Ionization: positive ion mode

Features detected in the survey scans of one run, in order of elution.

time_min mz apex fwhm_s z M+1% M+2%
17.60 146.982 6.1e1 10 - - -
17.60 105.956 4.5e1 4 - - -
17.64 848.500 5.7e1 8 1 55 -
17.65 888.532 5.1e1 14 - - -
17.66 606.288 1.4e2 14 - - -
17.66 102.091 7.8e1 12 - - -
17.72 848.510 5.4e1 6 - - -
17.72 956.622 4.1e1 5 - - -
17.78 787.370 4.1e1 3 - - -
17.80 871.448 1.9e2 3 - - -
17.80 595.477 9.4e1 5 - - -
17.80 769.492 8.5e1 3 - - -
17.81 863.515 1.5e2 2 - - -
17.81 313.904 1.4e2 5 - - -
17.81 801.408 1.4e2 2 - - -
17.81 304.895 1.3e2 3 - - -
17.81 762.522 1.3e2 3 - - -
17.81 995.505 9.5e1 3 - - -
17.81 986.495 7.8e1 4 - - -
17.82 274.902 1.8e2 3 - - -
17.82 335.152 1.8e2 2 - - -
17.82 265.889 1.7e2 3 - - -
17.82 116.959 1.7e2 5 - - -
17.82 548.714 1.6e2 2 - - -
17.82 374.793 1.6e2 2 - - -
17.82 185.990 1.5e2 3 - - -
17.82 548.212 1.4e2 2 - - -
17.82 479.169 1.2e2 3 - - -
17.82 111.522 1.2e2 4 - - -
17.82 525.204 1.1e2 2 - - -
17.82 898.448 9.3e1 2 - - -
17.82 276.898 8.5e1 3 - - -
17.82 102.508 8.5e1 4 - - -
17.82 572.482 6.7e1 3 - - -
17.82 746.557 6.2e1 4 - - -
17.83 267.896 1.5e2 5 - - -
17.83 337.154 8.5e1 4 - - -
17.83 275.895 7.7e1 3 - - -
17.83 112.520 5.9e1 8 - - -
17.83 135.973 1.1e2 5 - - -
